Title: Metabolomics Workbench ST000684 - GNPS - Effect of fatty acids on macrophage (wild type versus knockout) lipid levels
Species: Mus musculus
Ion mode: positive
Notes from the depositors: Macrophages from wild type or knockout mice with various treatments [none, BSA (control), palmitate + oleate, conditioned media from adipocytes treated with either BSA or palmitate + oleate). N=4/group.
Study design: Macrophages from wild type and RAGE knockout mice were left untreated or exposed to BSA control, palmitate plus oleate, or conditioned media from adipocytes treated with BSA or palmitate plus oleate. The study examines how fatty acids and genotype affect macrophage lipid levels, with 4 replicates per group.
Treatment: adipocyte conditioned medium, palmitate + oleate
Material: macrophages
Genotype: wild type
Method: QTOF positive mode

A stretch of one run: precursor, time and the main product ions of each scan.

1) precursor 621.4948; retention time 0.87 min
230.2474  95%
231.2509  6%
343.2266  6%
361.2711  11%
392.2518  3%
603.3026  4%
621.4957  100%

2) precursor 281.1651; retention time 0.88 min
121.0293  7%
122.0327  5%
123.0347  4%
135.1127  3%
149.0235  48%
150.0268  82%
151.0274  100%
198.0836  3%
205.0839  5%
206.0892  6%
207.0906  20%
245.2209  5%
263.2275  3%
263.2486  3%
281.1638  29%

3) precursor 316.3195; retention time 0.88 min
95.0859  2%
102.0919  2%
109.1010  2%
120.1000  2%
123.1175  2%
149.1318  2%
203.1775  2%
221.1913  3%
245.2237  4%
249.1834  9%
263.2376  9%
267.1956  9%
272.2957  2%
281.2087  2%
281.2467  52%
299.2206  9%
299.2579  17%
316.3214  100%

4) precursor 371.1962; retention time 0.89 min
59.0626  60%
71.0869  4%
83.0898  2%
89.1120  2%
105.0721  2%
129.0522  3%
147.0628  4%
230.2409  2%
235.0739  2%
242.2452  2%
250.9822  2%
268.2637  60%
275.2320  2%
279.2317  3%
293.1789  3%
308.9552  2%
311.1870  3%
321.2296  4%
335.2476  9%
336.2527  4%
353.2278  3%
353.2651  2%
353.3168  4%
354.2301  5%
354.2726  4%
371.1943  100%

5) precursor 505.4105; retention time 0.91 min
59.0635  1%
88.1138  11%
105.0675  1%
130.1599  2%
304.2226  1%
376.2464  1%
384.3052  1%
408.3451  3%
418.3290  1%
424.2533  1%
425.3546  1%
425.3631  2%
425.3716  1%
432.3091  1%
470.3178  2%
488.3494  1%
503.8029  1%
505.4118  100%

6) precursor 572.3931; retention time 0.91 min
149.0223  3%
205.0910  4%
221.1153  12%
230.2485  100%
274.2766  14%
277.1808  6%
279.1610  15%
294.2083  7%
296.2529  8%
299.1509  3%
318.2982  5%
327.1867  4%
383.2390  4%
425.3310  9%
537.3849  4%
555.4305  3%

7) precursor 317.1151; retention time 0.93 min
59.0633  1%
83.0849  1%
97.1002  1%
119.0871  1%
121.0661  1%
121.0987  1%
121.1071  1%
164.1537  1%
204.1754  1%
227.1519  1%
250.1929  3%
254.2682  1%
256.2625  3%
256.9638  4%
257.1911  6%
264.2419  3%
267.2009  1%
268.2026  4%
273.3001  2%
281.2467  1%
281.2636  4%
282.2492  25%
299.2790  1%
300.2283  4%
300.2595  14%
317.1147  100%

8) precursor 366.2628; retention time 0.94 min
88.1123  100%
279.0946  7%
331.2668  12%
366.2646  31%

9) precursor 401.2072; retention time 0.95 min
59.0625  78%
88.1124  56%
89.1154  18%
139.1075  4%
281.1804  5%
318.1190  10%
319.2200  3%
319.3058  3%
341.0897  10%
348.2832  7%
352.2481  10%
366.3051  8%
383.2885  12%
384.2992  3%
401.2051  100%

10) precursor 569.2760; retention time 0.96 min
59.0626  9%
184.0741  1%
274.2693  7%
296.2549  34%
465.0735  1%
489.3086  1%
569.2758  100%

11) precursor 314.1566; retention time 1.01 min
65.0409  3%
91.0553  92%
92.0581  54%
121.0258  3%
149.0226  100%
150.0260  72%
205.0884  22%
206.0888  36%
240.0717  9%
251.2307  4%
279.2336  20%
297.2411  23%

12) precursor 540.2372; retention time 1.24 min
287.0661  3%
343.1955  6%
405.1472  19%
445.1791  13%
479.1854  36%
497.2047  5%
523.2228  100%

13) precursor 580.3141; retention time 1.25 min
88.1131  8%
184.0754  3%
301.1407  58%
302.1464  56%
302.2856  2%
307.1360  2%
307.2529  2%
545.3830  4%
580.3123  100%

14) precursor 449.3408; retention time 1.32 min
59.0617  12%
74.0976  5%
88.1132  1%
123.1139  1%
171.1485  1%
286.2441  1%
302.1761  1%
310.2523  1%
326.2727  1%
359.2854  1%
366.1708  1%
369.2932  1%
376.2657  6%
376.2891  1%
376.3033  1%
387.2736  1%
389.2106  1%
389.2760  1%
391.3506  1%
413.3248  1%
414.2983  4%
431.3319  2%
431.4124  1%
449.3434  100%

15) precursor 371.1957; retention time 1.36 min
59.0624  69%
88.1122  7%
123.1141  3%
124.1184  6%
129.0534  7%
241.1799  6%
243.2049  3%
248.9481  3%
268.9717  7%
282.2799  6%
336.3100  7%
353.2026  9%
353.2543  7%
353.3075  11%
354.2233  3%
354.2657  3%
354.2830  2%
354.3061  5%
354.3401  6%
354.3632  12%
355.0791  3%
371.2001  100%

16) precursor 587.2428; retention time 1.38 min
59.0629  10%
169.0192  1%
286.1525  1%
332.3381  2%
390.2338  14%
390.2670  2%
391.2352  1%
392.2464  2%
397.2914  1%
440.3555  1%
468.3258  7%
481.1072  5%
525.1887  2%
552.4515  4%
569.4241  3%
570.3941  12%
585.5004  1%
587.2431  100%

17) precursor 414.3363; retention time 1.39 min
147.1169  3%
149.1336  3%
161.1306  4%
215.1782  3%
253.1948  24%
271.1527  10%
271.2032  6%
283.2430  13%
379.3004  17%
397.3089  100%
414.3322  64%

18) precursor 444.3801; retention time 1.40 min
59.0626  27%
88.1134  6%
151.0964  6%
175.0054  3%
185.1139  8%
187.1157  3%
289.2586  10%
301.1515  3%
321.2331  4%
325.1992  8%
347.3216  29%
359.2980  12%
364.3394  7%
376.2580  11%
377.3036  18%
391.3117  5%
391.3466  4%
395.2766  4%
395.3120  12%
409.3080  8%
409.3386  22%
426.3311  6%
427.2642  10%
427.2977  13%
427.3426  11%
427.3780  3%
427.3925  8%
444.3746  100%

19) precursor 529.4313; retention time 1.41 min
59.0620  4%
340.2878  6%
387.2896  13%
388.2913  100%
389.2702  11%
511.3002  4%
529.4269  44%

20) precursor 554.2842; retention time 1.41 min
184.0729  23%
354.2841  4%
413.2690  100%
478.3232  3%
496.3437  67%
554.2855  98%

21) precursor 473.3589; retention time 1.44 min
59.0642  100%
88.1114  23%
255.1267  41%
267.1630  17%
377.2858  7%
395.2987  10%
413.1615  21%

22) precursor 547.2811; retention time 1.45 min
59.0623  12%
89.0610  4%
121.0639  2%
133.0921  2%
165.0954  3%
177.1151  3%
184.0753  20%
185.0746  6%
269.1310  2%
269.2109  3%
291.2335  2%
292.2451  3%
383.1387  5%
383.1526  6%
403.2325  2%
404.2310  4%
404.2464  5%
425.1399  3%
425.1591  2%
443.1862  4%
450.3864  3%
512.4246  2%
529.3323  2%
529.3521  4%
530.1721  3%
530.3770  37%
530.4229  2%
547.2816  100%

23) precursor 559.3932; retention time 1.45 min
59.0635  100%
71.0608  14%
88.1107  40%
184.1333  23%
184.1806  23%
253.1871  36%
281.2990  95%
291.1654  19%
301.1461  69%
301.1639  30%
304.2371  20%
412.3444  12%
418.2956  35%
418.3230  46%
458.3107  49%
476.0266  12%
499.1644  51%
499.1912  38%
499.3788  51%
500.2624  25%
542.1743  13%

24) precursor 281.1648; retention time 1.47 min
121.0288  5%
123.0316  4%
149.0221  48%
150.0263  74%
151.0281  100%
161.0060  3%
205.0830  4%
206.0833  7%
207.0887  15%
239.1491  3%
281.1638  19%

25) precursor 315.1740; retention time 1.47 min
88.1162  3%
91.0557  19%
115.0538  9%
117.0691  100%
195.1105  5%
254.9982  4%
274.1837  3%
298.2513  7%
298.2796  4%
315.1741  83%

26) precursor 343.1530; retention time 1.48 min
59.0618  7%
81.0681  3%
88.1114  25%
105.0345  11%
163.0758  43%
207.1126  8%
240.2446  4%
261.1085  5%
275.2313  4%
282.2809  17%
293.2404  5%
293.2560  4%
301.1344  11%
301.1627  10%
302.1447  100%
302.1708  9%
307.2480  5%
308.2621  13%
308.2770  15%
325.2738  10%
326.3007  13%
327.0116  14%
327.0797  24%

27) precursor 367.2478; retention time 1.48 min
88.1132  100%
89.1161  37%
149.0214  4%
267.1611  7%
280.0931  3%
285.1370  7%
322.3032  5%
322.3177  8%
326.1632  4%
335.2534  15%
349.2139  4%
350.2549  4%
350.3006  7%

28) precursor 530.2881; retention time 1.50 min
103.0411  4%
203.1796  3%
269.2284  5%
330.2785  5%
389.2652  79%
472.3953  3%
530.2862  100%

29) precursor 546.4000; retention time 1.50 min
86.0949  2%
89.0597  1%
121.0650  1%
131.0674  1%
133.0880  2%
147.0850  1%
165.0903  3%
177.1089  4%
184.0721  25%
247.1908  2%
247.2072  2%
291.2321  7%
315.1811  2%
335.2662  3%
341.2908  1%
359.2140  1%
403.2351  7%
426.1582  5%
449.3803  2%
485.3424  1%
486.1450  1%
487.2665  6%
511.4083  3%
528.3475  5%
529.1879  2%
529.2079  3%
529.3704  28%
546.4014  100%

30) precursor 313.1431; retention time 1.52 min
91.0546  75%
149.0219  100%
205.0863  31%
239.0674  7%
281.2474  4%
313.1447  49%

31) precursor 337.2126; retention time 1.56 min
59.0629  100%
277.2061  6%
279.0972  6%
320.2774  3%
337.2153  79%

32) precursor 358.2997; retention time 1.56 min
88.1153  3%
91.0534  4%
95.0862  5%
123.1149  3%
135.1185  3%
152.0595  5%
167.0798  4%
179.1459  3%
229.0344  6%
245.2277  5%
256.9669  16%
263.2405  7%
273.2318  5%
287.2707  3%
291.2316  38%
299.1877  4%
305.2792  6%
309.2143  7%
309.2471  18%
313.1444  4%
323.2421  5%
323.2910  23%
341.0940  100%
341.1822  4%
341.2675  33%
341.3021  7%
341.3172  6%

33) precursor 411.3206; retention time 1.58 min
58.0695  1%
59.0629  20%
59.0777  3%
107.0885  1%
133.0979  2%
159.1103  1%
293.1807  29%
327.0851  3%
328.1339  2%
351.1294  2%
351.1460  3%
351.2097  12%
351.2412  1%
351.2777  2%
352.2174  10%
353.1942  6%
353.2175  2%
361.3026  2%
373.2157  1%
375.2690  3%
375.3237  3%
393.2863  8%
393.3374  4%
394.1351  2%
411.3161  100%

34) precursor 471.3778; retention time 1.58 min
59.0645  50%
119.0214  4%
209.0791  8%
293.1732  54%
301.1244  5%
301.1452  23%
351.1287  43%
351.1503  73%
351.2193  63%
351.2539  5%
353.1969  10%
367.1747  15%
367.1986  20%
389.1813  21%
411.1556  48%
411.1883  26%
411.2581  50%
411.2734  11%
411.2942  11%
413.2903  32%
454.3370  100%

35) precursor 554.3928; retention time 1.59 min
184.0727  11%
478.3326  7%
496.3400  100%
554.3945  15%

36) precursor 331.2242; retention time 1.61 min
59.0649  2%
91.0546  22%
92.0582  14%
98.9830  5%
149.0226  32%
150.0264  20%
176.9845  4%
199.1182  3%
205.0823  6%
206.0877  13%
240.0695  2%
252.9905  2%
258.1621  1%
313.1532  4%
314.1451  39%
314.2367  2%
314.2792  4%
331.2220  100%

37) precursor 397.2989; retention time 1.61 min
59.0633  4%
95.0828  3%
139.1185  3%
147.1151  3%
157.0990  4%
169.1035  2%
195.1202  3%
197.1333  3%
223.1620  3%
229.1496  3%
253.1885  3%
271.1514  15%
277.2007  36%
296.1720  4%
301.1528  3%
303.3047  5%
315.1642  6%
315.1770  10%
321.2471  3%
337.2285  6%
337.2530  9%
361.3223  4%
369.3115  9%
379.3032  25%
379.3421  10%
380.2290  4%
380.2664  6%
397.3048  100%

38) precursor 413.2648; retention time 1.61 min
293.1784  100%
294.1837  4%
353.2006  23%
413.2669  45%

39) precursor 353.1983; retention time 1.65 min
293.1782  100%
294.1809  3%

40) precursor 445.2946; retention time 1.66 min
59.0636  20%
109.1020  3%
121.1003  3%
149.1343  4%
157.0993  2%
191.1058  10%
199.1421  2%
205.1278  5%
220.9757  9%
255.2134  5%
301.1407  7%
301.2189  67%
319.2241  20%
378.3025  13%
385.2130  7%
385.2545  7%
410.3518  15%
427.3577  2%
445.2910  100%

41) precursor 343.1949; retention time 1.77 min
119.0148  1%
163.0740  2%
283.2622  7%
284.2661  42%
301.1459  2%
302.1448  12%
325.1876  2%
343.1946  100%

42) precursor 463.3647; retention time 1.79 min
59.0613  1%
88.1129  14%
301.1347  1%
301.1556  1%
301.2169  4%
302.2190  10%
319.2277  1%
320.2306  3%
343.1952  26%
344.1897  2%
376.2567  1%
376.2817  1%
403.1593  1%
403.2195  4%
446.2827  1%
463.3651  100%

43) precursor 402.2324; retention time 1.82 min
179.1025  3%
321.2550  5%
342.1958  3%
343.1937  100%
353.2641  7%
353.3201  3%
367.2872  5%
367.3329  5%
385.2739  4%
385.3311  9%

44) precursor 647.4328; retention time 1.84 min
254.2463  6%
272.2602  15%
319.1975  5%
342.1154  3%
343.1950  100%
647.4317  70%

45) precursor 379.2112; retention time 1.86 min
59.0636  4%
101.1074  5%
214.9507  3%
232.0777  16%
250.0850  26%
296.1747  3%
319.1956  100%
320.1964  4%
361.2972  7%
362.2084  5%
379.2163  13%

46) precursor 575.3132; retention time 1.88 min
59.0630  8%
149.0227  49%
150.0262  17%
205.0858  33%
206.0888  18%
279.1592  65%
280.1640  66%
296.1873  4%
297.1942  3%
297.2413  17%
575.3167  100%

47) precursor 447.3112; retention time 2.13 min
95.0864  4%
123.1145  4%
127.0804  4%
159.1201  4%
207.2158  5%
257.2295  3%
275.2336  4%
303.2307  100%
321.2432  20%
373.2032  5%
374.3046  9%
412.3078  5%
429.0890  4%
430.2916  14%
430.3441  4%
447.3136  81%

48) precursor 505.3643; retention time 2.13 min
59.0624  13%
197.0816  1%
213.1127  1%
240.2276  2%
259.1643  1%
271.1122  1%
314.2696  2%
342.3122  1%
385.2885  1%
445.2341  1%
463.2711  1%
470.2968  2%
470.3603  5%
470.3782  2%
487.3927  1%
488.4122  1%
503.7653  1%
505.3629  100%

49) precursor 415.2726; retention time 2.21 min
295.1953  100%
355.2158  21%
415.2754  15%

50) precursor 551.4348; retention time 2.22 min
295.1944  100%
551.4308  83%

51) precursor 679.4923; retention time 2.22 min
301.2094  41%
349.2090  4%
401.2647  100%
423.2465  13%
559.4411  3%
